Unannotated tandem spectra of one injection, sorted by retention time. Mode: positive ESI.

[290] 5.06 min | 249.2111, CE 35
n,m/z,INTENSITY
1,231.0917,4
2,226.0513,3
3,208.0184,5
4,175.1072,5
5,174.2085,6
6,172.9733,100
7,117.1118,12
8,114.9477,37
9,100.9354,4

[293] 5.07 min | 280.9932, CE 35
n,m/z,INTENSITY
1,257.6252,7
2,239.8242,100

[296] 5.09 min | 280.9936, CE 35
n,m/z,INTENSITY
1,257.5761,7
2,239.7718,100

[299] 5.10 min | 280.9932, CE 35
n,m/z,INTENSITY
1,257.6456,6
2,239.8044,100

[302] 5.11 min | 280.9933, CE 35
n,m/z,INTENSITY
1,257.5872,7
2,240.8348,3
3,239.7823,100

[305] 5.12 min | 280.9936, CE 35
n,m/z,INTENSITY
1,257.6859,7
2,239.8202,100

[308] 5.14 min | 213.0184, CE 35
n,m/z,INTENSITY
1,171.9263,11
2,166.8327,100

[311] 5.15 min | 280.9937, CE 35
n,m/z,INTENSITY
1,257.5721,7
2,239.7810,100

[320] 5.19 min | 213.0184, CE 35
n,m/z,INTENSITY
1,166.8472,100

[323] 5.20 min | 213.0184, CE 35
n,m/z,INTENSITY
1,200.0142,7
2,190.8869,9
3,187.0796,3
4,184.9072,8
5,184.1056,7
6,171.8373,100
7,171.1056,25

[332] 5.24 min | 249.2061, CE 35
n,m/z,INTENSITY
1,231.0589,6
2,175.1366,5
3,174.2167,4
4,173.0328,100
5,117.0182,11
6,115.0560,33
7,101.0385,7

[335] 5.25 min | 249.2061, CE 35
n,m/z,INTENSITY
1,231.1317,5
2,175.0548,5
3,174.1658,5
4,173.0027,100
5,116.9110,17
6,115.0460,32
7,101.0924,6

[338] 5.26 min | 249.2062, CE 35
n,m/z,INTENSITY
1,230.9805,4
2,202.9228,4
3,174.9924,6
4,174.0366,6
5,173.0210,100
6,117.0737,13
7,115.0565,32
8,100.9311,6

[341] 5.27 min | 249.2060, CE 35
n,m/z,INTENSITY
1,231.0721,4
2,175.0374,7
3,174.0210,5
4,172.9909,100
5,116.9356,9
6,114.9449,29
7,101.0476,6

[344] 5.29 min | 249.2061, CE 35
n,m/z,INTENSITY
1,230.9445,8
2,202.9511,4
3,175.0313,6
4,173.0172,100
5,117.0800,12
6,114.9396,34
7,101.0077,6

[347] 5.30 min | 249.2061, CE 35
n,m/z,INTENSITY
1,231.1759,4
2,175.0597,6
3,174.0914,4
4,172.9682,100
5,117.0818,11
6,115.0178,34
7,101.0500,6

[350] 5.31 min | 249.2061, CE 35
n,m/z,INTENSITY
1,230.7795,8
2,174.9405,7
3,174.0226,6
4,173.0170,100
5,116.9932,13
6,115.1110,34
7,101.0576,6

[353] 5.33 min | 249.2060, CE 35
n,m/z,INTENSITY
1,230.9484,7
2,175.0167,6
3,174.0210,5
4,172.9978,100
5,116.9770,14
6,114.9686,35
7,101.0198,7

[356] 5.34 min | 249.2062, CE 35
n,m/z,INTENSITY
1,175.1157,5
2,173.0497,100
3,117.1066,11
4,115.1029,33
5,101.0860,6

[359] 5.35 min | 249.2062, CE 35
n,m/z,INTENSITY
1,231.0541,6
2,174.9180,6
3,173.9615,4
4,173.0062,100
5,116.9805,11
6,115.0210,33
7,101.0207,5

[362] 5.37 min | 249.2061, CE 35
n,m/z,INTENSITY
1,230.7327,12
2,175.0296,8
3,174.0238,5
4,172.9659,100
5,117.0145,12
6,114.9686,33
7,101.0152,5

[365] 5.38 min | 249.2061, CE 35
n,m/z,INTENSITY
1,230.9924,4
2,175.1215,6
3,174.0500,8
4,172.9930,100
5,116.9651,13
6,114.9717,31
7,101.0131,6

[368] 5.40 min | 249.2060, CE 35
n,m/z,INTENSITY
1,230.8172,12
2,175.1479,5
3,174.2038,4
4,173.0631,100
5,117.0416,15
6,115.0570,35
7,101.0071,7

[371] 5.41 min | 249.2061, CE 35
n,m/z,INTENSITY
1,231.0348,8
2,175.1128,6
3,174.0514,6
4,172.9892,100
5,117.0419,12
6,114.9895,41
7,100.9600,7

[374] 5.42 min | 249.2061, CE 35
n,m/z,INTENSITY
1,230.9596,8
2,174.9662,8
3,174.0092,5
4,173.0119,100
5,116.9308,14
6,114.9776,32
7,100.9578,7

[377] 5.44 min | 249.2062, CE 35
n,m/z,INTENSITY
1,231.0347,7
2,174.9609,7
3,173.9582,5
4,173.0214,100
5,117.0734,14
6,115.0579,35
7,100.9722,6

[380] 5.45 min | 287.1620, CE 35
n,m/z,INTENSITY
1,241.1842,42
2,212.9330,100
3,199.0250,26
4,186.9120,7
5,186.2212,6
6,113.1257,19

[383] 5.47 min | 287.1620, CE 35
n,m/z,INTENSITY
1,287.1625,27
2,269.2798,92
3,231.2816,29
4,227.0852,24
5,212.9856,100
6,165.1146,35
7,149.0974,26
8,145.0381,11

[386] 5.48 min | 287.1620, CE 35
n,m/z,INTENSITY
1,242.1133,42
2,212.8501,100
3,199.0573,26
4,197.0131,16
5,188.0052,5
6,185.1729,39
7,174.9974,22
8,165.0296,17
9,123.0222,12

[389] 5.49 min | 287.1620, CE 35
n,m/z,INTENSITY
1,269.1583,20
2,268.0262,48
3,245.1868,100
4,212.8846,60
5,111.0750,10

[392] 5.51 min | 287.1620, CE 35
n,m/z,INTENSITY
1,258.2411,15
2,245.2077,36
3,223.7598,15
4,214.8482,37
5,199.0197,35
6,122.8968,100
7,120.8392,10

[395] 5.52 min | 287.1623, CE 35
n,m/z,INTENSITY
1,241.0690,100
2,199.0236,19
3,197.8145,53
4,181.0896,16
5,165.2120,30
6,122.8714,86

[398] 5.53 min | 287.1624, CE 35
n,m/z,INTENSITY
1,244.9969,18
2,241.2907,44
3,224.9727,44
4,216.8256,100
5,212.8994,74
6,202.1485,41
7,123.1548,45
8,111.1132,36
9,87.0695,13

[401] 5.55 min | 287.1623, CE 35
n,m/z,INTENSITY
1,260.3191,32
2,201.8423,11
3,175.0556,7
4,124.9663,17
5,123.0205,100

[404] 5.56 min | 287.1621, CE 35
n,m/z,INTENSITY
1,267.9418,37
2,186.0063,41
3,168.9272,89
4,139.1769,65
5,111.0470,100

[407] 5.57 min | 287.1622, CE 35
n,m/z,INTENSITY
1,242.0270,38
2,224.8164,26
3,223.9408,15
4,216.1918,18
5,201.8256,16
6,186.1674,8
7,185.1648,100
8,124.9222,14
9,124.0922,32
10,123.0323,39
11,102.0587,6

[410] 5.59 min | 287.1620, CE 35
n,m/z,INTENSITY
1,240.1548,8
2,224.9041,5
3,186.1836,28
4,185.0762,31
5,156.8919,11
6,123.0155,100
7,120.9277,7

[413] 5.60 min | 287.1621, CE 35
n,m/z,INTENSITY
1,268.1826,19
2,186.1705,27
3,185.1444,8
4,122.9820,100

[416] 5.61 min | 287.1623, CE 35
n,m/z,INTENSITY
1,258.2302,21
2,224.1000,15
3,222.9373,4
4,202.0171,17
5,186.2062,78
6,185.1481,46
7,153.0149,6
8,122.9773,100

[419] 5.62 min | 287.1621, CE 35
n,m/z,INTENSITY
1,268.9315,43
2,257.8111,13
3,231.1362,16
4,223.7501,47
5,213.0270,21
6,202.0066,46
7,195.1116,5
8,186.1388,28
9,169.1066,14
10,123.0564,100
11,114.1525,11
12,86.8758,13

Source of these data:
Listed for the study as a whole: Lotus japonicus, blank sample
Mass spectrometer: LTQ-FT (Thermo Fisher Scientific)
Sample: organism: Lotus japonicus; ecotype: MG-20; tissue: flower
Data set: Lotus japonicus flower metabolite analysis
